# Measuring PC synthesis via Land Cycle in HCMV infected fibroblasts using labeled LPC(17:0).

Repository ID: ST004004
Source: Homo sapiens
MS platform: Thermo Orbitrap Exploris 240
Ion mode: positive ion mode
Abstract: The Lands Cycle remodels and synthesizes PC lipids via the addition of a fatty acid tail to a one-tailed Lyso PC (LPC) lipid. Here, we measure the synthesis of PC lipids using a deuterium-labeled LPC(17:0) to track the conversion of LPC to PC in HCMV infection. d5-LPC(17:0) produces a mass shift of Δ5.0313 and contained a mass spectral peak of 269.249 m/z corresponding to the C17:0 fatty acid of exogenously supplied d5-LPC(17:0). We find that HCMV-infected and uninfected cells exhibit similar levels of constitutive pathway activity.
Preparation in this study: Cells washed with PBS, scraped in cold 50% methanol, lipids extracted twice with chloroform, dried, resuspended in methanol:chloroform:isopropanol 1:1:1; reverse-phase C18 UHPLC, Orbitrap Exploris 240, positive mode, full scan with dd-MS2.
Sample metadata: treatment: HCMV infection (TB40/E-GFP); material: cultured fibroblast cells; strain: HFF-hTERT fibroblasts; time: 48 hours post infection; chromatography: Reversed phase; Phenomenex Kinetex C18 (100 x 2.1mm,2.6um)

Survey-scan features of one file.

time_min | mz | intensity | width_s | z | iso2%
0.26 | 350.983 | 7.3e4 | 6 | - | -
0.81 | 513.842 | 1.2e5 | 3 | - | -
0.81 | 350.983 | 6.3e4 | 4 | - | -
1.07 | 513.843 | 5.3e4 | 6 | - | -
1.32 | 513.843 | 1.4e5 | 4 | - | -
1.32 | 485.811 | 5.5e4 | 4 | - | -
1.42 | 600.553 | 5.7e4 | 4 | - | -
1.43 | 540.597 | 5.8e4 | 5 | - | -
1.43 | 542.594 | 5.6e4 | 4 | - | -
1.43 | 660.508 | 5.4e4 | 4 | - | -
1.45 | 371.101 | 8.4e4 | 32 | - | -
1.45 | 761.660 | 7.7e4 | 11 | - | -
1.45 | 658.511 | 5.8e4 | 8 | - | -
1.46 | 432.694 | 2.2e5 | 18 | - | -
1.46 | 490.652 | 2.2e5 | 26 | - | -
1.46 | 838.405 | 1.7e5 | 16 | 1 | -
1.46 | 434.691 | 1.3e5 | 17 | - | -
1.46 | 771.571 | 1.3e5 | 17 | - | -
1.46 | 254.824 | 1.2e5 | 23 | - | -
1.46 | 755.668 | 1.1e5 | 12 | - | -
1.46 | 1292.239 | 1.1e5 | 9 | - | -
1.46 | 776.451 | 8.1e4 | 11 | - | -
1.46 | 258.818 | 8.0e4 | 12 | - | -
1.46 | 1076.230 | 7.5e4 | 16 | - | -
1.46 | 771.496 | 5.9e4 | 13 | - | -
1.47 | 780.446 | 5.9e5 | 23 | 1 | -
1.47 | 777.487 | 4.5e5 | 18 | - | -
1.47 | 772.532 | 3.4e5 | 18 | - | -
1.47 | 769.573 | 2.9e5 | 9 | - | -
1.47 | 430.697 | 2.6e5 | 13 | - | -
1.47 | 608.567 | 2.3e5 | 14 | - | -
1.47 | 548.611 | 2.3e5 | 21 | - | -
1.47 | 666.525 | 2.2e5 | 13 | - | -
1.47 | 840.401 | 2.2e5 | 19 | 1 | -
1.47 | 488.655 | 2.0e5 | 17 | - | -
1.47 | 1301.111 | 1.9e5 | 13 | - | -
1.47 | 372.738 | 1.9e5 | 21 | - | -
1.47 | 546.614 | 1.8e5 | 20 | - | -
1.47 | 844.395 | 1.6e5 | 7 | - | -
1.47 | 374.735 | 1.5e5 | 18 | - | -
1.47 | 365.105 | 1.5e5 | 21 | - | -
1.47 | 610.564 | 1.4e5 | 14 | - | -
1.47 | 1302.147 | 1.3e5 | 13 | - | -
1.47 | 552.605 | 1.2e5 | 14 | - | -
1.47 | 723.486 | 1.1e5 | 11 | - | -
1.47 | 836.407 | 8.3e4 | 12 | - | -
1.47 | 1304.142 | 7.4e4 | 14 | - | -
1.47 | 753.464 | 7.3e4 | 8 | - | -
1.47 | 792.472 | 6.9e4 | 21 | - | -
1.47 | 778.967 | 6.5e4 | 11 | - | -
1.47 | 809.461 | 6.2e4 | 23 | - | -
1.47 | 612.561 | 6.0e4 | 16 | - | -
1.47 | 718.467 | 5.9e4 | 4 | - | -
1.47 | 1043.293 | 5.9e4 | 12 | - | -
1.47 | 670.519 | 5.9e4 | 13 | - | -
1.47 | 744.541 | 5.2e4 | 9 | - | -
1.48 | 784.440 | 5.9e5 | 21 | - | -
1.48 | 779.484 | 3.8e5 | 15 | - | -
1.48 | 1306.066 | 3.1e5 | 15 | - | -
1.48 | 958.315 | 3.1e5 | 13 | - | -
1.48 | 606.570 | 3.0e5 | 18 | - | -
1.48 | 778.449 | 3.0e5 | 23 | 1 | -
1.48 | 774.529 | 2.8e5 | 18 | - | -
1.48 | 765.579 | 2.6e5 | 12 | - | -
1.48 | 781.481 | 2.3e5 | 16 | - | -
1.48 | 960.312 | 2.1e5 | 16 | - | -
1.48 | 896.363 | 2.0e5 | 11 | - | -
1.48 | 724.484 | 1.9e5 | 11 | - | -
1.48 | 776.526 | 1.7e5 | 11 | - | -
1.48 | 492.649 | 1.6e5 | 13 | - | -
1.48 | 1288.243 | 1.6e5 | 12 | - | -
1.48 | 1286.245 | 1.5e5 | 11 | - | -
1.48 | 1018.270 | 1.5e5 | 14 | - | -
1.48 | 788.434 | 1.4e5 | 20 | - | -
1.48 | 726.480 | 1.4e5 | 10 | - | -
1.48 | 1285.286 | 1.2e5 | 9 | - | -
1.48 | 1294.160 | 1.1e5 | 15 | - | -
1.48 | 1012.280 | 1.1e5 | 10 | - | -
1.48 | 1132.191 | 1.0e5 | 8 | - | -
1.48 | 810.423 | 9.7e4 | 9 | - | -
1.48 | 952.324 | 9.6e4 | 9 | - | -
1.48 | 1659.809 | 8.0e4 | 11 | - | -
1.48 | 946.407 | 7.9e4 | 8 | 1 | 79
1.48 | 951.363 | 7.8e4 | 13 | 1 | -
1.48 | 812.421 | 7.6e4 | 8 | - | -
1.48 | 955.357 | 7.2e4 | 11 | - | -
1.48 | 768.612 | 6.8e4 | 10 | - | -
1.48 | 1294.232 | 6.1e4 | 14 | - | -
1.48 | 964.306 | 6.1e4 | 23 | - | -
1.48 | 807.465 | 5.9e4 | 16 | - | -
1.48 | 954.839 | 5.5e4 | 7 | - | -
1.48 | 954.358 | 5.3e4 | 9 | - | -
1.49 | 1308.064 | 3.5e5 | 15 | - | -
1.49 | 1310.060 | 3.4e5 | 14 | - | -
1.49 | 476.307 | 2.4e5 | 18 | 1 | -
1.49 | 1303.109 | 2.3e5 | 11 | - | -
1.49 | 1298.153 | 2.2e5 | 11 | - | -
1.49 | 1300.150 | 2.0e5 | 11 | - | -
1.49 | 773.493 | 1.8e5 | 13 | - | -
1.49 | 1304.070 | 1.7e5 | 17 | - | -
1.49 | 1307.104 | 1.3e5 | 14 | - | -
1.49 | 757.666 | 1.3e5 | 13 | - | -
1.49 | 962.309 | 1.3e5 | 13 | - | -
1.49 | 1281.290 | 1.1e5 | 11 | - | -
1.49 | 1280.330 | 1.0e5 | 7 | - | -
1.49 | 780.963 | 1.0e5 | 3 | - | -
1.49 | 370.741 | 1.0e5 | 8 | - | -
1.49 | 1130.194 | 8.2e4 | 13 | - | -
1.49 | 1309.101 | 7.9e4 | 11 | - | -
1.49 | 1289.279 | 7.1e4 | 9 | - | -
1.49 | 1022.265 | 6.9e4 | 17 | - | -
1.49 | 1370.018 | 6.6e4 | 20 | - | -
1.49 | 747.755 | 6.5e4 | 16 | - | -
1.49 | 1277.370 | 6.4e4 | 5 | - | -
1.49 | 754.462 | 6.1e4 | 6 | - | -
1.49 | 948.885 | 6.1e4 | 9 | - | -
1.49 | 749.752 | 5.4e4 | 6 | - | -
1.50 | 775.490 | 3.5e5 | 22 | - | -
1.50 | 767.576 | 2.7e5 | 15 | - | -
1.50 | 900.357 | 2.3e5 | 13 | - | -
1.50 | 1293.198 | 2.0e5 | 9 | - | -
1.50 | 604.573 | 2.0e5 | 17 | - | -
1.50 | 664.529 | 1.9e5 | 18 | 1 | -
1.50 | 1296.155 | 1.7e5 | 11 | - | -
1.50 | 1291.201 | 1.7e5 | 11 | - | -
1.50 | 1278.332 | 1.3e5 | 8 | - | -
1.50 | 1314.054 | 1.2e5 | 13 | - | -
1.50 | 1297.194 | 1.2e5 | 13 | - | -
1.50 | 1020.268 | 1.1e5 | 16 | - | -
1.50 | 1276.335 | 9.7e4 | 7 | - | -
1.50 | 1366.023 | 9.4e4 | 13 | - | -
1.50 | 783.441 | 8.8e4 | 17 | - | -
1.50 | 1134.188 | 8.8e4 | 13 | - | -
1.50 | 1299.190 | 8.6e4 | 14 | - | -
1.50 | 1284.249 | 8.6e4 | 14 | - | -
1.50 | 1287.282 | 7.9e4 | 14 | - | -
1.50 | 544.617 | 7.3e4 | 18 | - | -
1.50 | 846.392 | 7.0e4 | 16 | - | -
1.50 | 813.419 | 7.0e4 | 10 | 1 | -
1.50 | 949.884 | 6.4e4 | 6 | 1 | 93
1.50 | 950.402 | 5.8e4 | 4 | - | -
1.50 | 1072.236 | 5.4e4 | 17 | - | -
1.51 | 786.437 | 3.2e5 | 27 | - | -
1.51 | 898.360 | 2.4e5 | 13 | - | -
1.51 | 762.622 | 2.1e5 | 12 | - | -
1.51 | 550.608 | 1.8e5 | 19 | - | -
1.51 | 902.354 | 1.7e5 | 11 | - | -
1.51 | 1014.277 | 1.7e5 | 13 | - | -
1.51 | 760.625 | 1.6e5 | 11 | - | -
1.51 | 1283.287 | 1.4e5 | 12 | - | -
1.51 | 763.582 | 1.4e5 | 11 | - | -
1.51 | 1290.241 | 1.4e5 | 12 | - | -
1.51 | 668.522 | 1.3e5 | 8 | - | -
1.51 | 758.628 | 1.2e5 | 8 | - | -
1.51 | 725.482 | 1.2e5 | 6 | - | -
1.51 | 1299.115 | 1.1e5 | 13 | - | -
1.51 | 608.385 | 1.1e5 | 28 | - | -
1.51 | 1302.075 | 1.1e5 | 10 | - | -
1.51 | 811.422 | 1.1e5 | 8 | - | -
1.51 | 766.615 | 1.0e5 | 16 | - | -
1.51 | 894.366 | 9.7e4 | 11 | - | -
1.51 | 783.478 | 9.2e4 | 24 | - | -
1.51 | 953.360 | 8.7e4 | 13 | - | -
1.51 | 778.523 | 8.6e4 | 9 | - | -
1.51 | 1074.233 | 8.2e4 | 12 | - | -
1.51 | 1423.981 | 8.0e4 | 6 | - | -
1.51 | 904.351 | 7.8e4 | 21 | - | -
1.51 | 906.259 | 7.6e4 | 12 | - | -
1.51 | 494.646 | 7.5e4 | 16 | - | -
1.51 | 1266.425 | 6.9e4 | 4 | - | -
1.51 | 790.431 | 6.9e4 | 16 | - | -
1.51 | 616.598 | 6.7e4 | 11 | - | -
1.51 | 944.928 | 6.6e4 | 6 | - | -
1.51 | 720.490 | 6.6e4 | 15 | - | -
1.51 | 777.968 | 6.4e4 | 9 | - | -
1.51 | 602.575 | 6.2e4 | 20 | - | -
1.51 | 1275.374 | 6.1e4 | 9 | - | -
1.51 | 895.402 | 5.8e4 | 7 | - | -
1.51 | 987.295 | 5.4e4 | 4 | - | -
1.52 | 770.535 | 3.5e5 | 11 | - | -
1.52 | 956.318 | 2.9e5 | 16 | 1 | -
1.52 | 1312.058 | 2.3e5 | 16 | - | -
1.52 | 564.359 | 2.0e5 | 25 | 1 | -
1.52 | 954.322 | 1.8e5 | 16 | - | -
1.52 | 764.619 | 1.8e5 | 9 | - | -
1.52 | 1305.107 | 1.7e5 | 17 | - | -
1.52 | 759.663 | 1.4e5 | 10 | - | -
1.52 | 662.532 | 1.4e5 | 11 | - | -
1.52 | 428.700 | 1.1e5 | 18 | - | -
1.52 | 1279.294 | 9.8e4 | 10 | - | -
1.52 | 486.658 | 9.3e4 | 16 | - | -
1.52 | 754.707 | 8.4e4 | 7 | - | -
1.52 | 1274.337 | 8.4e4 | 6 | - | -
1.52 | 750.713 | 8.2e4 | 11 | - | -
1.52 | 785.438 | 8.2e4 | 6 | - | -
1.52 | 752.710 | 8.1e4 | 21 | - | -
1.52 | 1282.327 | 7.2e4 | 9 | - | -
1.52 | 753.671 | 6.9e4 | 14 | - | -
1.52 | 790.474 | 6.7e4 | 20 | - | -
1.52 | 1316.052 | 6.5e4 | 11 | - | -
